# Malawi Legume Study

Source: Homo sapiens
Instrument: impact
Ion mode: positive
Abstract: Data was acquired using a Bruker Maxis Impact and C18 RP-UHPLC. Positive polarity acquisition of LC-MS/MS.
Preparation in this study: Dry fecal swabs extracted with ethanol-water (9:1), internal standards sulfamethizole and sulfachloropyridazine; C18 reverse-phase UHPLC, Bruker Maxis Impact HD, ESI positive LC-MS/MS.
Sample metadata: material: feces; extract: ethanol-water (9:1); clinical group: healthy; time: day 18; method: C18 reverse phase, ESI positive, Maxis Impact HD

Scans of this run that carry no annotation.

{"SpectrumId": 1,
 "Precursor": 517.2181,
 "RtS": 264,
 "msms": [[142.9391, 1.000], [144.9363, 0.070], [147.1181, 0.061], [160.9539, 0.119], [162.1131, 0.049], [165.1321, 0.047], [177.1120, 0.049], [192.0450, 0.049], [217.1973, 0.052], [221.1131, 0.045], [223.1245, 0.056], [233.1878, 0.043], [257.2201, 0.054], [271.1809, 0.043], [316.1483, 0.043], [326.0716, 0.063], [341.1110, 0.047], [353.1383, 0.052], [357.2734, 0.135], [376.1749, 0.049], [381.2303, 0.063], [396.1662, 0.058], [399.2498, 0.049], [446.0449, 0.040], [457.2000, 0.061], [459.0683, 0.056], [464.2836, 0.063], [468.1866, 0.049], [471.1315, 0.040], [477.2903, 0.043], [488.0666, 0.040], [506.3352, 0.061], [514.3857, 0.312], [515.2926, 0.049], [515.4019, 0.128], [517.2217, 0.373]]}

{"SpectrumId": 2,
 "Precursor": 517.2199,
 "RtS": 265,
 "msms": [[142.9383, 1.000], [143.0872, 0.074], [144.9286, 0.088], [154.0135, 0.072], [160.9440, 0.152], [162.1163, 0.074], [164.1497, 0.088], [187.1504, 0.066], [212.9877, 0.059], [217.1952, 0.066], [224.1295, 0.072], [232.1183, 0.077], [249.0530, 0.077], [252.1178, 0.080], [256.1373, 0.109], [257.2309, 0.056], [276.0857, 0.088], [285.1658, 0.090], [293.1492, 0.093], [310.9001, 0.059], [336.0486, 0.104], [357.2869, 0.136], [389.2622, 0.085], [405.2076, 0.106], [418.9897, 0.080], [428.9402, 0.088], [437.2596, 0.069], [470.2463, 0.077], [475.1211, 0.072], [475.2504, 0.066], [499.1228, 0.061], [512.4178, 0.085], [514.3907, 0.396], [515.3235, 0.059], [515.3942, 0.271], [517.2232, 0.564]]}

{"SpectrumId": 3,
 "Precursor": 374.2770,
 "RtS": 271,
 "msms": [[95.0862, 0.025], [119.0864, 0.021], [121.0987, 0.029], [131.0854, 0.035], [133.1010, 0.032], [135.1176, 0.022], [145.1021, 0.060], [147.1166, 0.026], [157.1003, 0.025], [159.1153, 0.058], [161.1312, 0.036], [171.1176, 0.037], [183.1158, 0.022], [185.1335, 0.046], [187.1455, 0.023], [199.1478, 0.067], [209.1331, 0.038], [211.1477, 0.023], [213.1634, 0.058], [227.1431, 0.029], [227.1793, 0.061], [239.1786, 0.115], [245.1535, 0.092], [246.1537, 0.022], [247.1678, 0.055], [254.2020, 0.066], [255.2067, 0.033], [261.1838, 0.024], [273.1814, 0.029], [319.2389, 0.026], [337.2533, 0.070], [355.2635, 1.000], [356.2664, 0.350], [357.2710, 0.032], [374.2778, 0.123]]}

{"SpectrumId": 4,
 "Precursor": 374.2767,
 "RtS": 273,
 "msms": [[119.0860, 0.042], [121.1006, 0.021], [131.0854, 0.037], [133.1014, 0.024], [135.1180, 0.024], [145.1013, 0.076], [147.1160, 0.043], [157.1003, 0.038], [159.1159, 0.055], [161.1324, 0.033], [171.1169, 0.032], [173.1321, 0.028], [183.1171, 0.027], [185.1326, 0.046], [187.1473, 0.024], [199.1481, 0.079], [211.1495, 0.029], [213.1641, 0.080], [215.1789, 0.026], [227.1434, 0.035], [227.1793, 0.050], [239.1796, 0.117], [240.1835, 0.025], [245.1537, 0.095], [247.1690, 0.031], [254.2017, 0.080], [255.2085, 0.032], [259.1702, 0.026], [261.1848, 0.033], [273.1859, 0.036], [319.2418, 0.027], [337.2517, 0.054], [355.2628, 1.000], [356.2664, 0.292], [357.2696, 0.045], [374.2774, 0.101]]}

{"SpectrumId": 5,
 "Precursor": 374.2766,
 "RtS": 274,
 "msms": [[119.0851, 0.022], [131.0872, 0.029], [145.1013, 0.050], [147.1172, 0.046], [159.1155, 0.068], [171.1171, 0.035], [185.1317, 0.038], [197.1308, 0.023], [199.1488, 0.054], [213.1632, 0.051], [215.1788, 0.023], [227.1796, 0.027], [239.1786, 0.098], [241.1900, 0.021], [245.1535, 0.102], [254.2010, 0.075], [255.2103, 0.024], [261.1860, 0.028], [273.1848, 0.028], [319.2416, 0.032], [337.2512, 0.051], [338.2588, 0.025], [355.2628, 1.000], [356.2658, 0.287], [357.2708, 0.033], [374.2772, 0.111]]}

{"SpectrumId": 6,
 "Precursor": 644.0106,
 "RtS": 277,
 "msms": [[89.0594, 0.054], [120.0788, 0.054], [131.0047, 0.063], [135.1178, 0.070], [149.0583, 0.056], [164.0440, 0.065], [177.0529, 0.078], [240.9640, 0.065], [321.6642, 0.058], [331.9541, 0.063], [344.1398, 0.067], [369.9015, 0.085], [398.2242, 0.056], [403.1167, 0.074], [467.1418, 0.072], [490.0627, 0.070], [491.2134, 0.065], [498.2831, 0.054], [500.2596, 0.061], [508.9467, 0.076], [529.3248, 0.056], [551.2127, 0.078], [555.2977, 0.056], [564.1533, 0.072], [596.9651, 0.085], [597.2927, 0.067], [600.1084, 0.146], [600.9935, 0.054], [601.8928, 0.054], [609.3879, 0.072], [617.3571, 0.063], [620.6360, 0.067], [631.1844, 0.056], [640.9971, 0.119], [641.5939, 0.054], [644.0084, 1.000]]}

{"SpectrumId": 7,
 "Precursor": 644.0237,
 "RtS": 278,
 "msms": [[130.0762, 0.595], [142.9412, 0.619], [160.1274, 0.571], [177.0397, 0.500], [205.0029, 0.523], [213.9718, 0.500], [247.9343, 0.500], [248.9805, 0.643], [255.1091, 0.761], [285.1277, 1.000], [289.1122, 0.595], [304.1318, 0.785], [316.9995, 0.547], [321.1592, 0.833], [337.1160, 0.690], [338.9368, 0.595], [356.1397, 0.619], [393.0808, 0.690], [421.2892, 0.643], [433.0058, 0.571], [469.2884, 0.500], [475.3565, 0.833], [480.3282, 0.667], [486.9931, 0.643], [498.7262, 0.833], [525.0222, 0.547], [557.7567, 0.571], [581.2533, 0.738], [591.3226, 0.547], [592.9474, 0.619], [599.9792, 0.595], [600.0486, 0.547], [617.7944, 0.761], [626.2604, 0.595], [641.0033, 0.523], [642.0029, 0.547]]}

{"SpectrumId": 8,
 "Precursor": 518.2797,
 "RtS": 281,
 "msms": [[121.0996, 0.066], [136.0327, 0.064], [152.0542, 0.056], [182.1068, 0.053], [203.1819, 0.082], [252.0555, 0.053], [265.1073, 0.053], [357.2776, 0.084], [360.8574, 0.056], [365.3202, 0.071], [366.1891, 0.062], [383.3324, 0.056], [395.2288, 0.064], [401.3482, 0.162], [413.2331, 0.328], [414.2366, 0.093], [431.2474, 0.618], [432.2419, 0.226], [448.2506, 0.053], [449.1052, 0.055], [449.2607, 0.479], [451.2587, 0.126], [454.2623, 0.093], [463.2905, 0.175], [467.2698, 1.000], [468.2696, 0.379], [469.2668, 0.060], [471.2621, 0.060], [481.2984, 0.135], [485.2857, 0.089], [487.2531, 0.062], [490.2813, 0.060], [495.2624, 0.586], [496.2648, 0.200], [511.8528, 0.067], [515.3103, 0.062]]}

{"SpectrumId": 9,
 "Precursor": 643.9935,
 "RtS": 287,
 "msms": [[124.1196, 0.464], [136.0734, 0.446], [139.0716, 0.411], [156.0795, 0.571], [159.1085, 0.429], [180.0496, 0.446], [200.1420, 0.482], [219.0023, 0.411], [253.1634, 0.411], [290.0079, 0.411], [327.1225, 0.518], [355.2207, 0.393], [377.0682, 0.536], [421.2386, 0.500], [444.8329, 0.429], [453.2271, 0.482], [507.0355, 0.571], [510.9600, 0.804], [513.0027, 0.518], [523.9428, 0.697], [529.3801, 0.500], [530.0013, 0.571], [530.2642, 0.536], [542.4224, 0.393], [546.8748, 0.446], [567.7563, 0.500], [568.0123, 0.625], [587.1814, 0.393], [596.9600, 1.000], [601.1923, 0.571], [621.9894, 0.607], [622.0263, 0.536], [624.0830, 0.393], [625.2099, 0.411], [625.2916, 0.393], [640.9987, 0.429]]}

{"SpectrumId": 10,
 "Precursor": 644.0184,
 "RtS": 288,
 "msms": [[86.0995, 0.068], [97.0297, 0.104], [120.9663, 0.063], [150.8946, 0.057], [152.0708, 0.066], [157.0957, 0.096], [191.9622, 0.057], [197.1256, 0.074], [198.0650, 0.079], [210.9471, 0.087], [246.9766, 0.079], [271.1497, 0.096], [281.8998, 0.082], [316.9998, 0.068], [340.7033, 0.115], [393.1736, 0.066], [404.1704, 0.076], [457.0718, 0.063], [460.5274, 0.076], [463.3067, 0.066], [464.5084, 0.071], [476.7852, 0.074], [501.1003, 0.079], [513.0214, 0.063], [515.1577, 0.074], [548.9886, 0.063], [551.1915, 0.071], [568.1539, 0.066], [569.1232, 0.085], [584.1619, 0.060], [592.4567, 0.060], [602.1890, 0.071], [604.7112, 0.082], [622.0609, 0.068], [641.0005, 0.128], [644.0147, 1.000]]}

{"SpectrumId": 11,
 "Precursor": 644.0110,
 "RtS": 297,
 "msms": [[120.0828, 0.071], [148.1169, 0.081], [181.1176, 0.071], [184.0719, 0.075], [189.0166, 0.127], [189.1634, 0.075], [232.0948, 0.101], [232.9696, 0.071], [258.9674, 0.101], [287.1827, 0.097], [290.1227, 0.107], [292.1244, 0.094], [317.0638, 0.091], [320.9194, 0.075], [368.9977, 0.091], [370.9656, 0.094], [372.9222, 0.075], [374.1746, 0.075], [396.9979, 0.091], [420.8639, 0.075], [500.2146, 0.081], [533.6561, 0.084], [556.0365, 0.091], [561.9695, 0.081], [591.5072, 0.104], [595.3087, 0.071], [602.0242, 0.110], [605.4793, 0.107], [610.9662, 0.075], [614.0043, 0.071], [616.0444, 0.101], [617.0552, 0.078], [627.0367, 0.075], [641.0347, 0.097], [641.5140, 0.084], [644.0064, 1.000]]}

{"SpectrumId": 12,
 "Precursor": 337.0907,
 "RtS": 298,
 "msms": [[110.9753, 0.511], [139.0727, 0.404], [182.0857, 0.596], [186.8918, 0.341], [197.1276, 0.447], [215.0920, 0.383], [218.1180, 0.362], [224.9319, 0.511], [233.1552, 0.511], [242.9967, 0.425], [250.9327, 0.447], [257.0403, 0.532], [264.0715, 0.575], [265.9769, 0.638], [266.9429, 0.468], [269.8684, 0.383], [270.1514, 0.362], [280.2636, 0.425], [285.0679, 0.383], [290.0785, 0.383], [314.9185, 0.383], [317.2588, 0.468], [320.1307, 0.447], [320.1934, 0.575], [331.2081, 1.000], [335.2114, 0.638], [335.2642, 0.575]]}

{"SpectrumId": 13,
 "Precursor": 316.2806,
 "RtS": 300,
 "msms": [[93.0692, 0.057], [97.0663, 0.073], [105.0355, 0.051], [133.1107, 0.079], [134.0810, 0.043], [149.0595, 1.000], [150.0578, 0.079], [151.1403, 0.065], [153.0886, 0.068], [161.0114, 0.068], [170.9571, 0.070], [175.0338, 0.057], [178.9083, 0.065], [196.0670, 0.079], [198.8543, 0.043], [231.0851, 0.122], [233.0652, 0.081], [243.0228, 0.054], [245.9634, 0.043], [248.0101, 0.065], [250.9294, 0.106], [258.9866, 0.049], [259.8882, 0.060], [262.1461, 0.073], [267.1965, 0.046], [269.0922, 0.062], [270.9866, 0.062], [271.0234, 0.060], [275.9542, 0.054], [280.2722, 0.057], [290.1313, 0.092], [291.0103, 0.065], [297.2490, 0.087], [308.1063, 0.068], [314.1529, 0.049], [316.2810, 0.328]]}

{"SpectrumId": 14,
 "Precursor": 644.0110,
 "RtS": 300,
 "msms": [[99.9884, 0.081], [140.0718, 0.093], [175.1440, 0.090], [279.0118, 0.075], [294.0598, 0.084], [331.0040, 0.118], [340.0983, 0.065], [340.9995, 0.072], [368.8926, 0.072], [422.1618, 0.081], [424.0964, 0.065], [432.7068, 0.109], [439.1298, 0.093], [460.1448, 0.072], [464.7944, 0.078], [464.8731, 0.075], [482.9641, 0.084], [485.0811, 0.112], [492.9734, 0.081], [494.1339, 0.084], [499.1742, 0.081], [499.2905, 0.072], [512.7783, 0.084], [512.8716, 0.075], [520.0436, 0.103], [520.5270, 0.084], [523.0186, 0.081], [559.0042, 0.109], [562.1128, 0.069], [567.2148, 0.100], [581.9427, 0.097], [602.0167, 0.106], [622.0077, 0.081], [634.3072, 0.078], [640.9943, 0.072], [644.0126, 1.000]]}

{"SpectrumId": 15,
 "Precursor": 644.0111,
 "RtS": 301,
 "msms": [[149.1011, 0.064], [162.9927, 0.053], [164.9185, 0.045], [170.9038, 0.045], [177.0352, 0.040], [207.0575, 0.055], [209.0456, 0.051], [213.9625, 0.047], [229.1156, 0.066], [238.0971, 0.051], [254.9347, 0.070], [292.1061, 0.044], [339.2165, 0.044], [343.1603, 0.104], [350.9521, 0.061], [357.1624, 0.044], [362.2805, 0.045], [392.0937, 0.057], [404.2537, 0.040], [437.2070, 0.074], [439.3779, 0.040], [442.0882, 0.044], [447.9898, 0.049], [471.0266, 0.044], [508.1455, 0.044], [523.2253, 0.045], [549.2581, 0.042], [559.0983, 0.057], [566.0936, 0.053], [592.2883, 0.047], [620.8860, 0.066], [627.3071, 0.051], [633.2260, 0.042], [641.0063, 0.049], [641.4955, 0.047], [644.0139, 1.000]]}

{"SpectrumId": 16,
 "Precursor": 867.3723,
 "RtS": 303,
 "msms": [[169.0178, 0.061], [182.9554, 0.063], [191.1825, 0.049], [201.0908, 0.043], [218.9418, 0.047], [249.1712, 0.047], [251.1021, 0.045], [255.0137, 0.081], [262.1616, 0.053], [277.0765, 0.077], [279.0935, 0.055], [286.1241, 0.043], [317.1918, 0.051], [330.9382, 0.051], [344.1524, 0.043], [347.1648, 0.051], [358.9120, 0.047], [366.1436, 0.053], [404.0283, 0.047], [437.1852, 0.094], [438.1940, 0.069], [453.1675, 1.000], [454.1668, 0.432], [455.1711, 0.173], [455.9774, 0.053], [481.0561, 0.043], [493.7505, 0.071], [524.6229, 0.055], [577.8536, 0.065], [622.0048, 0.051], [681.1621, 0.065], [727.1374, 0.045], [803.2012, 0.055], [822.9730, 0.049], [824.9582, 0.045], [865.4697, 0.088]]}

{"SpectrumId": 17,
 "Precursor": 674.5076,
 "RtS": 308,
 "msms": [[117.0913, 1.000], [142.0445, 0.473], [177.1136, 0.400], [222.1206, 0.400], [229.0623, 0.364], [243.1638, 0.382], [254.9523, 0.364], [255.2072, 0.836], [267.0447, 0.364], [271.9309, 0.545], [291.2062, 0.455], [333.0135, 0.364], [337.1002, 0.400], [363.0125, 0.600], [367.8313, 0.364], [371.0841, 0.473], [393.1745, 0.746], [395.0431, 0.600], [417.0571, 0.418], [447.2315, 0.509], [482.2498, 0.473], [501.1254, 0.527], [506.3391, 0.382], [534.5988, 0.600], [548.9890, 0.473], [549.4913, 0.382], [575.2190, 0.364], [585.8893, 0.509], [600.0745, 0.527], [619.3097, 0.400], [620.4863, 0.600], [621.2358, 0.545], [626.5594, 0.545], [644.9428, 0.636], [658.4860, 0.436], [674.5121, 0.746]]}

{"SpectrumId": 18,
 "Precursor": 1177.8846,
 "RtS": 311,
 "msms": [[275.2001, 0.024], [339.2670, 0.037], [357.2786, 1.000], [358.2822, 0.255], [359.2860, 0.036], [375.2899, 0.121], [376.2928, 0.030], [749.5728, 0.021], [785.5924, 0.366], [786.5974, 0.172], [787.6027, 0.055]]}

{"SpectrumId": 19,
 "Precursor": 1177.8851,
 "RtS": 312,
 "msms": [[175.1478, 0.025], [243.2105, 0.024], [275.1974, 0.025], [339.2680, 0.041], [357.2789, 1.000], [358.2837, 0.267], [359.2851, 0.038], [375.2903, 0.138], [785.5964, 0.360], [786.5952, 0.182], [787.5987, 0.062]]}

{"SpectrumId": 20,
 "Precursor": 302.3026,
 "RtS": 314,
 "msms": [[106.0443, 0.315], [106.0866, 0.593], [123.0776, 0.537], [150.9930, 0.333], [174.9922, 0.463], [191.0285, 0.389], [204.1007, 0.389], [233.0906, 0.407], [234.1328, 0.556], [237.1046, 0.481], [254.9964, 0.537], [255.0682, 0.463], [259.1478, 1.000], [272.1522, 0.333], [275.1848, 0.389], [276.9405, 0.519], [280.6875, 0.426], [282.2591, 0.407], [284.3002, 0.445], [285.2967, 0.648], [291.0187, 0.333]]}

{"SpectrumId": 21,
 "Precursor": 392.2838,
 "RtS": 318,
 "msms": [[81.0318, 0.080], [85.0297, 0.154], [107.0860, 0.111], [109.1020, 0.065], [112.0661, 0.055], [119.0838, 0.068], [133.9689, 0.071], [138.0621, 0.068], [154.0166, 0.058], [179.0383, 0.068], [184.0689, 0.065], [189.9142, 0.129], [215.0196, 0.062], [227.1783, 0.080], [231.1827, 0.074], [232.9254, 0.074], [243.9401, 0.065], [247.0905, 0.092], [251.9572, 0.049], [281.0002, 0.055], [292.0253, 0.074], [304.2591, 0.055], [320.1404, 0.126], [325.1711, 0.052], [333.1951, 0.111], [349.1635, 0.049], [350.0161, 0.086], [357.0786, 0.065], [360.0048, 0.105], [374.8384, 0.077], [384.2492, 0.083], [385.1751, 0.074], [392.2785, 1.000]]}

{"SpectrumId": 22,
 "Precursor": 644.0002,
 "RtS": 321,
 "msms": [[119.0894, 0.201], [145.0500, 0.074], [165.0877, 0.154], [166.0894, 0.060], [176.0191, 0.077], [206.2277, 0.084], [233.1585, 0.077], [248.9586, 0.064], [267.9434, 0.074], [270.9760, 0.067], [281.1130, 0.064], [295.0580, 0.070], [309.0146, 0.064], [349.2178, 0.074], [391.1003, 0.064], [415.0704, 0.080], [427.2100, 0.080], [429.3792, 0.070], [443.1849, 0.064], [445.2983, 0.130], [454.3755, 0.084], [493.2856, 0.064], [521.3133, 0.104], [540.2547, 0.070], [565.3751, 0.067], [577.0902, 0.090], [608.6745, 0.080], [609.1484, 0.077], [609.3551, 0.070], [621.2469, 0.064], [622.0302, 0.070], [622.3375, 0.087], [625.3596, 0.087], [641.0591, 0.114], [641.3956, 0.090], [644.0045, 1.000]]}

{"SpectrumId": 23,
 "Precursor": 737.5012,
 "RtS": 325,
 "msms": [[101.0980, 0.012], [117.9950, 0.011], [142.9366, 0.013], [179.0098, 0.013], [184.0739, 0.022], [276.9836, 0.014], [289.1154, 0.015], [303.1453, 0.017], [367.1108, 0.011], [367.2682, 0.011], [414.9140, 0.013], [436.9984, 0.014], [441.4306, 0.014], [453.0719, 0.011], [496.8814, 0.014], [529.1685, 0.011], [565.6954, 0.016], [579.2297, 0.013], [579.5654, 0.011], [587.4190, 0.011], [610.8270, 0.016], [644.0309, 0.015], [648.1683, 0.017], [656.1913, 0.013], [679.1426, 0.011], [679.6793, 0.013], [693.0705, 0.011], [693.2386, 0.017], [695.4360, 0.024], [703.6221, 0.013], [720.8682, 0.021], [724.0360, 0.011], [730.5043, 0.013], [733.5115, 0.018], [735.3571, 0.013], [737.5009, 1.000]]}

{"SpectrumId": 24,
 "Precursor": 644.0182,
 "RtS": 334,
 "msms": [[101.0595, 0.074], [106.0496, 0.094], [137.1253, 0.146], [152.9826, 0.061], [172.9345, 0.081], [176.1152, 0.078], [197.9626, 0.104], [228.0812, 0.065], [234.0708, 0.081], [243.0248, 0.074], [282.2827, 0.071], [288.8748, 0.081], [301.1551, 0.068], [315.8893, 0.068], [331.0203, 0.065], [345.1996, 0.061], [347.1147, 0.065], [361.0448, 0.061], [368.8313, 0.061], [390.9524, 0.065], [454.0383, 0.078], [466.9897, 0.078], [482.2644, 0.107], [509.9099, 0.065], [536.1948, 0.084], [539.0082, 0.097], [563.5136, 0.100], [571.0046, 0.087], [576.6956, 0.068], [589.9431, 0.107], [593.4373, 0.097], [604.3469, 0.065], [609.1063, 0.097], [627.7083, 0.071], [641.3793, 0.068], [644.0159, 1.000]]}

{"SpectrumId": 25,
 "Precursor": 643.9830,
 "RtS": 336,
 "msms": [[101.0610, 0.470], [127.0400, 0.240], [132.1034, 0.260], [154.9356, 0.390], [162.0761, 0.270], [164.9845, 0.270], [172.9406, 0.290], [189.9899, 0.270], [190.0886, 0.260], [193.1988, 0.280], [236.9860, 0.290], [278.0224, 0.280], [287.1317, 0.230], [295.1682, 0.290], [301.2010, 0.270], [505.0240, 0.240], [510.5176, 0.260], [529.2530, 0.250], [539.2690, 1.000], [545.2964, 0.290], [557.2828, 0.760], [558.2920, 0.320], [563.0849, 0.260], [575.2861, 0.280], [588.0217, 0.330], [594.9529, 0.300], [598.3041, 0.390], [599.6102, 0.280], [613.3890, 0.330], [616.3143, 0.360], [617.5429, 0.320], [622.3137, 0.260], [623.0555, 0.280], [623.4103, 0.230], [631.9952, 0.230], [641.7880, 0.230]]}

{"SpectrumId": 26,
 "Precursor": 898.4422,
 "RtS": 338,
 "msms": [[111.0427, 0.178], [117.0552, 0.084], [129.0437, 0.186], [129.0883, 0.084], [155.9814, 0.073], [211.0954, 0.128], [223.1188, 0.123], [228.1396, 0.076], [229.1059, 1.000], [230.1079, 0.191], [236.1728, 0.086], [247.1142, 0.516], [255.1270, 0.081], [277.2090, 0.073], [278.2773, 0.079], [281.1718, 0.162], [299.1348, 0.131], [299.1880, 0.202], [308.8882, 0.107], [315.1743, 0.076], [317.1937, 0.354], [368.9481, 0.081], [375.1755, 0.089], [393.1759, 0.076], [405.2487, 0.264], [409.1740, 0.073], [463.2672, 0.139], [545.1733, 0.079], [547.0276, 0.079], [563.3076, 0.110], [576.2274, 0.099], [651.0688, 0.084], [703.4410, 0.073], [747.5412, 0.079], [786.9182, 0.073], [879.0827, 0.079]]}

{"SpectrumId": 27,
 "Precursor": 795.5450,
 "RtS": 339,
 "msms": [[86.0956, 0.030], [120.0836, 0.035], [135.1049, 0.023], [142.9372, 0.022], [145.0236, 0.029], [146.9845, 0.029], [167.9803, 0.028], [173.0278, 0.026], [183.9626, 0.032], [184.0685, 0.022], [217.9904, 0.033], [225.9140, 0.027], [264.2717, 0.028], [287.1571, 0.020], [305.1676, 0.025], [306.8680, 0.023], [309.9469, 0.026], [357.2780, 0.023], [396.9777, 0.022], [397.0489, 0.020], [413.9848, 0.029], [449.1201, 0.027], [461.0837, 0.020], [477.0998, 0.036], [555.3124, 0.026], [567.0268, 0.025], [569.7569, 0.022], [620.1565, 0.037], [626.1252, 0.032], [644.3221, 0.025], [655.3549, 0.021], [730.9327, 0.031], [753.2044, 0.023], [770.2108, 0.021], [779.5315, 0.033], [795.5455, 1.000]]}

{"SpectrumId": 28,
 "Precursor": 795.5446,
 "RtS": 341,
 "msms": [[90.0645, 0.013], [142.9381, 0.017], [152.8901, 0.014], [171.1136, 0.014], [184.0758, 0.057], [188.0958, 0.016], [216.1015, 0.019], [250.9564, 0.014], [271.2310, 0.014], [281.1279, 0.013], [285.0251, 0.015], [293.0407, 0.013], [339.2952, 0.013], [353.2064, 0.015], [359.0452, 0.013], [374.2489, 0.013], [378.1397, 0.014], [385.3431, 0.016], [389.2485, 0.013], [406.2151, 0.014], [407.7442, 0.014], [457.0327, 0.017], [485.0486, 0.014], [486.8811, 0.019], [512.0842, 0.013], [523.2181, 0.017], [536.9351, 0.014], [553.8770, 0.020], [592.2686, 0.013], [631.5908, 0.014], [707.4037, 0.015], [770.9710, 0.018], [774.5733, 0.015], [791.5821, 0.032], [792.5969, 0.017], [795.5451, 1.000]]}

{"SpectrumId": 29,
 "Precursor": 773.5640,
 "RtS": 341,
 "msms": [[101.0984, 0.173], [117.0916, 0.278], [125.1298, 0.078], [135.1010, 0.075], [138.0612, 0.085], [142.9394, 0.085], [157.0222, 0.069], [161.1315, 0.091], [175.1336, 0.523], [184.0738, 1.000], [233.1754, 0.098], [234.1529, 0.114], [291.2039, 0.075], [292.2202, 0.072], [318.9393, 0.082], [349.2663, 0.193], [364.0397, 0.095], [381.7874, 0.072], [403.2022, 0.075], [413.0541, 0.091], [465.3392, 0.095], [466.3443, 0.127], [472.3097, 0.108], [549.0152, 0.091], [563.1371, 0.072], [586.1827, 0.078], [592.0405, 0.101], [610.9058, 0.075], [623.6162, 0.072], [631.2054, 0.098], [634.6249, 0.078], [637.2758, 0.072], [675.4153, 0.098], [678.7168, 0.078], [725.9080, 0.069], [773.5601, 0.235]]}

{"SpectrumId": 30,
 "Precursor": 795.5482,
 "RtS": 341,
 "msms": [[117.0927, 0.016], [124.9979, 0.013], [130.0933, 0.024], [134.9584, 0.013], [136.9221, 0.016], [184.0724, 0.041], [184.0981, 0.013], [242.1371, 0.013], [257.0029, 0.019], [273.0887, 0.016], [286.8615, 0.018], [433.9528, 0.018], [461.9547, 0.014], [476.1881, 0.015], [488.1975, 0.013], [497.3761, 0.017], [511.1377, 0.016], [524.1509, 0.013], [538.5155, 0.016], [559.3364, 0.015], [601.5649, 0.013], [622.0297, 0.015], [634.8246, 0.017], [659.9001, 0.015], [664.9766, 0.015], [703.3600, 0.016], [705.0194, 0.015], [707.0800, 0.022], [731.8559, 0.014], [752.0748, 0.014], [764.0856, 0.013], [765.0186, 0.016], [785.6929, 0.015], [789.7286, 0.015], [791.1515, 0.018], [795.5455, 1.000]]}
